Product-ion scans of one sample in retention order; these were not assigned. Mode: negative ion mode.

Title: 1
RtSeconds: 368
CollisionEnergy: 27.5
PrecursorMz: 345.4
m_z: [313.3, 314.3, 331.3]
height: [100.0, 18.3, 3.8]

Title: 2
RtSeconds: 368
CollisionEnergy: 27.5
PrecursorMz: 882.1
m_z: [818.4, 806.5, 819.5, 733.6, 748.6, 721.5, 578.3, 760.4, 747.6, 759.5, 734.4, 810.6, 585.4, 804.6, 803.4, 473.3, 802.4, 837.8]
height: [100.0, 76.5, 27.1, 19.7, 17.0, 15.2, 14.7, 13.8, 12.4, 12.2, 8.5, 8.3, 8.1, 7.4, 6.7, 5.8, 5.6, 5.0]

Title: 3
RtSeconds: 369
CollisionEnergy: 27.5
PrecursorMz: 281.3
m_z: [263.3, 281.3, 262.2, 264.3, 237.2, 244.3, 94.8, 249.3, 252.8, 248.0, 96.9, 260.3, 245.2, 209.0, 222.2, 250.2, 219.3, 111.1]
height: [100.0, 98.3, 62.1, 22.3, 13.4, 9.2, 5.5, 4.7, 4.5, 3.9, 3.4, 3.4, 2.8, 2.7, 2.4, 2.3, 2.2, 2.1]

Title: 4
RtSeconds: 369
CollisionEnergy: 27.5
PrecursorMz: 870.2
m_z: [806.5, 807.5, 747.5, 721.4, 748.5, 722.5, 749.5, 791.4, 792.5]
height: [100.0, 43.0, 30.5, 26.3, 24.3, 11.7, 4.7, 4.3, 2.7]

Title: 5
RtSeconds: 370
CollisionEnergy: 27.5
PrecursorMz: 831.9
m_z: [699.6, 741.7, 700.6, 742.7]
height: [100.0, 93.1, 38.8, 35.8]

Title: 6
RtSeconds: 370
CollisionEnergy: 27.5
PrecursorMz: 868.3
m_z: [806.5, 747.5, 721.4, 748.5, 791.4]
height: [100.0, 35.8, 26.0, 7.9, 5.6]

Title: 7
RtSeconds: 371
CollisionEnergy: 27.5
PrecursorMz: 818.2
m_z: [697.2, 756.6, 727.6, 671.3, 755.8, 698.0, 742.5, 789.6, 741.5, 728.7, 687.7, 786.5, 695.6, 743.6, 801.6, 768.7, 766.9, 759.3]
height: [100.0, 79.1, 74.3, 61.0, 49.8, 39.2, 33.6, 33.5, 30.4, 28.4, 27.4, 25.9, 24.3, 24.0, 23.5, 22.1, 17.1, 15.8]

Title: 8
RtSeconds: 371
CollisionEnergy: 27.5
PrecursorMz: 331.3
m_z: [313.3, 314.3, 331.3]
height: [100.0, 21.8, 4.8]

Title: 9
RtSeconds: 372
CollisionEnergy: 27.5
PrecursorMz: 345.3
m_z: [313.4, 314.3, 331.4]
height: [100.0, 16.5, 3.7]

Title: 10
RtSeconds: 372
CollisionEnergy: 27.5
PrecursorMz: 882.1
m_z: [818.5, 733.5, 806.6, 819.6, 415.4, 603.2, 759.2, 577.4, 441.3, 759.9, 279.3, 817.8, 305.3, 792.5, 760.7, 578.3, 606.2, 571.6]
height: [100.0, 33.4, 23.3, 23.0, 14.5, 13.2, 12.0, 11.7, 10.6, 9.0, 7.6, 7.2, 6.9, 6.7, 6.2, 5.7, 5.5, 5.2]

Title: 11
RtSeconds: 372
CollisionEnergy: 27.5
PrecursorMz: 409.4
m_z: [335.2, 336.3, 391.3, 392.4, 352.4, 349.3, 351.8]
height: [100.0, 24.0, 17.3, 7.6, 4.8, 3.3, 2.1]

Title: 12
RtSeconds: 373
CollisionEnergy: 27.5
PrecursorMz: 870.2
m_z: [806.4, 807.5, 747.4, 721.4, 748.4, 722.5, 791.5, 749.4, 792.4]
height: [100.0, 45.3, 32.6, 27.7, 22.0, 10.9, 4.4, 3.6, 2.5]

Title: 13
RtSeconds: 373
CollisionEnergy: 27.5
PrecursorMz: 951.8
m_z: [685.2, 919.7, 941.8, 888.0, 505.4, 686.1, 942.6, 906.2, 804.3, 759.3, 803.1, 929.4, 794.3, 915.5, 741.3, 907.2, 933.6, 940.9]
height: [100.0, 52.5, 23.8, 22.2, 18.4, 18.2, 17.6, 15.1, 15.0, 14.5, 14.1, 13.8, 11.5, 10.7, 10.6, 10.4, 9.4, 8.7]

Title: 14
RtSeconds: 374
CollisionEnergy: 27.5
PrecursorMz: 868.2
m_z: [806.4, 747.5, 721.5, 748.6, 791.4]
height: [100.0, 31.7, 24.4, 9.5, 5.2]

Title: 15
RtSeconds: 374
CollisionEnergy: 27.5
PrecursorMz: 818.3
m_z: [697.5, 671.3, 687.5, 756.6, 741.7, 698.5, 756.0, 696.4, 789.6, 729.3, 727.7, 802.0, 755.1, 742.7, 768.8, 728.5, 685.6, 395.4]
height: [100.0, 49.8, 44.7, 41.1, 26.8, 24.5, 16.5, 15.5, 15.2, 14.2, 13.4, 12.0, 9.3, 9.1, 9.0, 8.3, 7.7, 7.4]

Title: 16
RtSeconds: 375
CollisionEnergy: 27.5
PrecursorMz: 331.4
m_z: [313.3, 314.2, 331.4]
height: [100.0, 19.6, 3.6]

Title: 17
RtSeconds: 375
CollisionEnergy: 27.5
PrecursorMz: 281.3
m_z: [281.2, 263.1, 262.2, 264.1, 253.5, 219.1, 207.1, 113.1, 268.2, 111.1, 248.9, 251.2, 239.4, 155.1, 181.0, 232.9, 237.4, 140.6]
height: [100.0, 99.9, 39.3, 19.4, 13.4, 9.9, 8.9, 8.1, 7.3, 7.1, 6.5, 4.4, 4.0, 3.9, 3.5, 3.2, 3.1, 2.8]

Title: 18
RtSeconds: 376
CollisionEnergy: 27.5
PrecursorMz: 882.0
m_z: [818.4, 776.8, 819.5, 733.3, 578.1, 606.2, 557.4, 734.5, 806.5, 759.4, 594.2, 554.5, 472.3, 804.4, 602.3, 555.4, 824.8, 837.6]
height: [100.0, 57.9, 51.5, 36.3, 30.7, 20.8, 20.6, 19.3, 17.8, 11.4, 10.5, 10.0, 9.0, 9.0, 8.5, 8.0, 7.8, 7.8]

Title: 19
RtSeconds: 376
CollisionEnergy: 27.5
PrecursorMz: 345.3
m_z: [313.3, 314.3, 331.3]
height: [100.0, 25.5, 6.3]

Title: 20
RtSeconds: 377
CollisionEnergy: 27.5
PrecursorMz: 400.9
m_z: [400.9, 294.9, 296.0]
height: [100.0, 89.6, 4.4]

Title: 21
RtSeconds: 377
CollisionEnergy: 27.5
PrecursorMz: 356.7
m_z: [312.4, 294.9, 310.9, 333.8, 334.9, 225.1, 242.1]
height: [100.0, 96.5, 16.7, 6.8, 4.9, 2.7, 2.6]

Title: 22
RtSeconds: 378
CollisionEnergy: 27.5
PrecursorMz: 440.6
m_z: [401.0, 378.5, 334.9, 401.9, 418.6]
height: [100.0, 22.1, 7.9, 3.2, 3.1]

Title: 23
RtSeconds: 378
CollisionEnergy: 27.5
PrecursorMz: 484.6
m_z: [440.8, 379.0, 470.4, 463.0]
height: [100.0, 4.7, 3.8, 2.7]

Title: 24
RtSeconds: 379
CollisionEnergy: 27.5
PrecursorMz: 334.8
m_z: [294.9, 295.9]
height: [100.0, 3.3]

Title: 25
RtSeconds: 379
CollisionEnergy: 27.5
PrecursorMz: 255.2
m_z: [255.2, 236.9, 226.9, 157.0, 211.0, 210.1, 127.1, 154.9, 193.3, 113.0, 153.0, 234.4, 119.2, 123.1, 239.3, 223.0, 111.9, 150.1]
height: [100.0, 56.6, 19.0, 17.2, 12.0, 10.6, 10.4, 7.6, 6.4, 6.0, 4.7, 4.6, 4.5, 3.7, 3.7, 3.7, 2.8, 2.8]

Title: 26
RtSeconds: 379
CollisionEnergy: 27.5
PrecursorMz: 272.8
m_z: [228.9]
height: [100.0]

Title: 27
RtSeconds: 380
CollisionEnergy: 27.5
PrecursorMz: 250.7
m_z: [206.6, 188.9, 232.9, 205.4, 187.1, 179.0, 207.9, 220.2, 235.3, 137.1, 223.2, 222.0, 236.2]
height: [100.0, 25.9, 20.5, 17.2, 17.1, 12.5, 6.5, 5.8, 5.1, 3.2, 3.2, 3.1, 2.3]

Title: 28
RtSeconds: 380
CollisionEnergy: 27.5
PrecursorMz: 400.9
m_z: [400.8, 294.9, 378.0, 295.9, 382.9, 356.9, 386.8, 390.8, 356.1]
height: [100.0, 85.3, 9.9, 4.7, 4.3, 4.3, 3.1, 2.1, 2.1]

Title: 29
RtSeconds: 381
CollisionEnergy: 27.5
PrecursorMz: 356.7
m_z: [294.9, 312.7, 312.0, 338.9, 334.9, 347.2, 333.9, 326.0, 347.9, 338.1, 230.8, 337.0, 267.2, 218.2, 343.0, 310.9, 325.3, 329.1]
height: [100.0, 83.7, 43.5, 36.8, 21.5, 16.8, 13.6, 9.5, 7.1, 7.0, 6.5, 6.2, 5.9, 5.5, 5.0, 4.9, 4.1, 3.8]

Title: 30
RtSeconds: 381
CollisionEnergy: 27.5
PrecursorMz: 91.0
m_z: [91.0, 71.0, 58.9, 88.9]
height: [100.0, 6.5, 5.1, 3.7]

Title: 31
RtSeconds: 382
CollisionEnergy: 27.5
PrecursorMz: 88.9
m_z: [88.9]
height: [100.0]

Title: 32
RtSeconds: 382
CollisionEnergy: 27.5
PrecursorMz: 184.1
m_z: [138.9, 88.9, 165.0, 101.0, 97.0, 140.1, 136.6, 140.9, 155.1, 166.9, 153.0, 112.5, 143.1, 157.1, 171.2, 125.2, 154.4, 142.0]
height: [100.0, 89.5, 60.9, 20.2, 19.7, 16.6, 16.3, 16.3, 9.2, 9.1, 9.0, 7.9, 6.9, 6.3, 6.1, 5.8, 5.3, 5.1]

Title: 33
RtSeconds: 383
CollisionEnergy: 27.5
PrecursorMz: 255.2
m_z: [236.8, 255.2, 211.0, 238.0, 183.0, 239.7]
height: [100.0, 33.2, 9.0, 8.9, 3.4, 2.2]

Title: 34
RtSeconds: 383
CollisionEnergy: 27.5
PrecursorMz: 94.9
m_z: [94.9]
height: [100.0]

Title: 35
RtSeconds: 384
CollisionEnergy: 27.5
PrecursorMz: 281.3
m_z: [237.0, 271.8, 262.3, 281.1, 252.0, 263.2, 260.0, 270.9, 238.2, 196.9, 244.0, 236.3, 210.1, 267.3, 264.1, 239.3, 248.6, 240.9]
height: [100.0, 39.5, 37.0, 25.4, 22.2, 19.3, 15.7, 12.1, 10.5, 8.7, 8.6, 8.4, 7.3, 6.2, 5.5, 5.0, 4.0, 3.9]

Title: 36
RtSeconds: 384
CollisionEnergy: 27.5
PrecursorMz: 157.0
m_z: [157.2, 139.0, 113.1, 138.2, 142.0, 117.1, 111.9, 128.9]
height: [100.0, 7.8, 5.4, 2.9, 1.3, 0.8, 0.7, 0.5]

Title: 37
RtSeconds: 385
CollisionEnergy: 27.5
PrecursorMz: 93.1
m_z: [92.9, 92.2]
height: [100.0, 4.8]

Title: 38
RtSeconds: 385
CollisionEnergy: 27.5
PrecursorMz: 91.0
m_z: [90.9, 71.0, 59.0, 88.9]
height: [100.0, 7.1, 6.2, 4.9]

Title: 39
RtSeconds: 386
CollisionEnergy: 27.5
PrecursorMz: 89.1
m_z: [89.0, 88.0]
height: [100.0, 9.4]

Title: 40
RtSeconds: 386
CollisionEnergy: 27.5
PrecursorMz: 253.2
m_z: [234.9, 236.0, 253.1, 234.1, 221.8, 230.4, 245.0, 209.3, 231.0, 243.9, 210.3, 208.3, 243.2]
height: [100.0, 10.3, 10.2, 8.7, 8.1, 4.2, 4.1, 3.7, 3.6, 3.2, 2.8, 2.4, 2.1]

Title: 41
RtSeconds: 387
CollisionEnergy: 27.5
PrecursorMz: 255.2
m_z: [236.8, 255.1, 245.9, 247.0, 238.0, 211.0]
height: [100.0, 17.7, 4.0, 3.9, 3.0, 2.3]

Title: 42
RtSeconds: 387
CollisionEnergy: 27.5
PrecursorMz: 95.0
m_z: [94.8, 65.1]
height: [100.0, 0.1]

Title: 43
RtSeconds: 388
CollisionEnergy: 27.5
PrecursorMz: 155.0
m_z: [137.0, 154.9, 135.6, 111.1, 124.9, 127.0, 112.1]
height: [100.0, 35.6, 10.8, 7.2, 4.5, 3.3, 2.9]

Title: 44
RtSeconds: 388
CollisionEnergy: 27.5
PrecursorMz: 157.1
m_z: [157.0, 138.9, 113.0, 112.4, 111.0, 129.1, 115.1, 114.4, 130.3, 101.0]
height: [100.0, 10.1, 6.4, 2.3, 1.5, 1.4, 1.3, 1.2, 1.1, 0.7]

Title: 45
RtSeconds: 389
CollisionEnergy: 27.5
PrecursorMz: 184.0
m_z: [139.0, 89.1, 165.0, 140.0, 109.0, 155.0, 125.1, 57.1, 132.1, 166.0, 137.1, 69.0, 101.0, 151.1, 128.6, 142.7, 184.0, 110.9]
height: [100.0, 51.8, 51.7, 22.1, 11.0, 10.2, 8.2, 8.0, 7.0, 6.8, 6.5, 5.5, 5.4, 5.0, 4.7, 4.7, 4.6, 4.4]

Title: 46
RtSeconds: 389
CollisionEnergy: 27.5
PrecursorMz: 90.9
m_z: [90.9, 70.9, 59.0, 89.0]
height: [100.0, 7.0, 4.4, 4.3]

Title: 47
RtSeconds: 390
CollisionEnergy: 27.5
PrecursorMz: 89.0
m_z: [88.9]
height: [100.0]

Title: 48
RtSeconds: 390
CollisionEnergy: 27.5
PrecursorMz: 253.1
m_z: [234.9, 253.1, 233.8, 209.0, 236.0, 243.0, 244.2]
height: [100.0, 19.8, 11.7, 5.4, 4.9, 2.4, 2.1]

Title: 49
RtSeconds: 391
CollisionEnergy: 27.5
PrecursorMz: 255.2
m_z: [237.0, 255.0, 235.9, 237.9, 247.0, 245.4, 234.1]
height: [100.0, 14.7, 10.8, 6.1, 5.3, 4.6, 2.3]

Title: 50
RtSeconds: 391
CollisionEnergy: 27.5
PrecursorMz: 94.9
m_z: [94.9, 94.0]
height: [100.0, 4.9]

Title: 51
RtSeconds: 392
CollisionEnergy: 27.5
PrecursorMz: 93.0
m_z: [92.9, 59.1]
height: [100.0, 0.1]

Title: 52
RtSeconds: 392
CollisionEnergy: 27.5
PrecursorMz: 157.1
m_z: [157.2, 113.0, 138.9, 128.9, 129.9, 94.9, 68.0, 112.2, 138.0, 149.1, 111.0]
height: [100.0, 13.9, 5.8, 1.5, 1.3, 1.1, 1.1, 1.0, 0.9, 0.9, 0.5]

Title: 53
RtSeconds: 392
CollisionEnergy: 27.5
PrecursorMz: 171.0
m_z: [171.1, 127.1, 153.1, 151.9, 125.1, 125.9, 75.0, 154.2, 99.1, 168.2, 100.0, 142.9, 123.1, 111.8, 115.0, 83.0, 128.0]
height: [100.0, 21.0, 18.5, 5.5, 3.4, 2.6, 2.3, 2.1, 2.0, 1.8, 1.6, 1.0, 0.9, 0.7, 0.7, 0.7, 0.6]

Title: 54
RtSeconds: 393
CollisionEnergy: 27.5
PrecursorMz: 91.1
m_z: [90.9, 70.9, 58.9, 89.2]
height: [100.0, 6.1, 3.8, 1.6]

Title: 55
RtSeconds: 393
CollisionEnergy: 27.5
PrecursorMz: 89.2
m_z: [88.9, 88.0]
height: [100.0, 7.8]

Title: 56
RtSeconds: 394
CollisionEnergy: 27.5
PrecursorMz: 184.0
m_z: [139.1, 89.0, 165.0, 69.0, 140.0, 166.0, 101.1, 152.0, 153.1, 113.0, 155.0, 57.2, 132.9, 93.1, 126.2, 86.9, 137.0, 127.1]
height: [100.0, 40.9, 38.6, 17.4, 10.6, 8.9, 8.5, 7.9, 7.7, 7.7, 7.5, 7.4, 6.7, 6.1, 6.0, 5.6, 5.6, 4.9]

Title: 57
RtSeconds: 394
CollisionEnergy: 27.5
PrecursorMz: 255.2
m_z: [236.8, 255.0, 246.0, 247.0, 236.0, 211.0, 238.0, 224.9, 222.9]
height: [100.0, 33.2, 14.1, 11.2, 8.8, 7.9, 5.0, 3.3, 2.6]

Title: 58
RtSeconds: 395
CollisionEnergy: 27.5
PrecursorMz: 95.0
m_z: [94.9, 94.3]
height: [100.0, 6.2]

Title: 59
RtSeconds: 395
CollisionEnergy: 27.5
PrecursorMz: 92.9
m_z: [92.9]
height: [100.0]

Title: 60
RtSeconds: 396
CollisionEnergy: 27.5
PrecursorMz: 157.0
m_z: [157.0, 139.1, 113.1, 111.1, 128.1, 137.9, 129.0, 127.1]
height: [100.0, 7.6, 5.3, 1.1, 1.1, 0.7, 0.7, 0.6]

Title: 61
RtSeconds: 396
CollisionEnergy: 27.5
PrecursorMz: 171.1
m_z: [171.0, 127.0, 153.0, 151.8, 125.1, 143.0, 154.0, 126.1, 73.0, 128.0, 138.9, 75.0, 78.9, 113.0, 59.0, 99.0]
height: [100.0, 29.1, 12.8, 4.1, 3.8, 3.2, 2.9, 2.8, 2.3, 2.1, 1.8, 1.3, 1.2, 0.9, 0.7, 0.6]

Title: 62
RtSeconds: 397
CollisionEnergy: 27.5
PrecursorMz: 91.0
m_z: [91.0, 71.0, 58.9, 89.0]
height: [100.0, 9.7, 4.9, 4.2]

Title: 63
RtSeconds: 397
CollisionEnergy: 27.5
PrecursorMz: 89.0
m_z: [88.9]
height: [100.0]

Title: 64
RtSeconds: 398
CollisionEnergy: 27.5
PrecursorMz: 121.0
m_z: [120.9, 77.0, 97.9, 92.9]
height: [100.0, 4.3, 0.9, 0.7]

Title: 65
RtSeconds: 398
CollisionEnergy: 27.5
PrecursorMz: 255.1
m_z: [236.9, 255.2, 210.9, 235.9, 238.1, 246.0, 246.9, 166.7, 245.1, 212.1]
height: [100.0, 28.4, 9.4, 8.8, 5.6, 4.3, 4.0, 2.4, 2.3, 2.1]

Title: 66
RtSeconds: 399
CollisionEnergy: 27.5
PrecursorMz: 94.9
m_z: [94.8, 77.0, 65.0]
height: [100.0, 0.1, 0.1]

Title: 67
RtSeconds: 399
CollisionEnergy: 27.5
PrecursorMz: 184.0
m_z: [139.0, 89.1, 165.2, 140.2, 166.1, 155.1, 101.1, 87.1, 156.1, 108.9, 69.1, 125.1, 137.3, 91.8, 122.8, 175.0, 113.1, 152.0]
height: [100.0, 62.8, 23.4, 13.1, 10.3, 9.9, 9.2, 7.7, 7.5, 7.4, 7.1, 6.8, 5.7, 5.5, 3.5, 3.5, 3.4, 3.4]

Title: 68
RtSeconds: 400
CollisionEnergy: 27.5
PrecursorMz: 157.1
m_z: [157.1, 113.0, 139.0, 98.9, 137.9, 114.1, 94.2, 111.1, 140.3, 101.9, 125.0, 100.9]
height: [100.0, 12.3, 3.4, 2.6, 2.1, 1.6, 1.5, 1.5, 1.4, 1.2, 0.5, 0.5]

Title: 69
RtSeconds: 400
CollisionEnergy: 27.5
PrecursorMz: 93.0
m_z: [93.0]
height: [100.0]

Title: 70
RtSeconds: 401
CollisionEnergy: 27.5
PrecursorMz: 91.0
m_z: [91.0, 58.9, 70.9, 88.9]
height: [100.0, 5.2, 5.0, 4.7]

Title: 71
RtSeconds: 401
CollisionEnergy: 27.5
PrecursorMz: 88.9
m_z: [88.9, 70.9, 59.0]
height: [100.0, 0.6, 0.6]

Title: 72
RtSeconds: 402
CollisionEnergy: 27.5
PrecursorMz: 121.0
m_z: [120.9, 77.1]
height: [100.0, 3.0]

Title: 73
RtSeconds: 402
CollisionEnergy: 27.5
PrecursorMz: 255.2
m_z: [236.9, 255.1, 235.9, 245.0, 245.8, 237.8, 211.2, 246.4, 195.2, 240.2, 199.0, 210.3, 247.1, 158.9, 227.2, 253.0, 241.0, 193.5]
height: [100.0, 24.3, 21.8, 18.2, 13.2, 7.1, 6.7, 6.4, 5.3, 4.6, 4.5, 3.7, 3.5, 2.8, 2.5, 2.4, 2.2, 2.2]

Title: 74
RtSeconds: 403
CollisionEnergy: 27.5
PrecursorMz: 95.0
m_z: [94.9, 94.1]
height: [100.0, 10.5]

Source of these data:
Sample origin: Rattus norvegicus
Acquired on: Thermo Q Exactive Orbitrap
Sample: material: brain tissue; method: negative mode, reversed phase C18-PFP; chromatography: Reversed phase; ACE Excel 2 C18-PFP (100 x 2.1mm, 2um)
Project: Cocaine administration and withdrawal
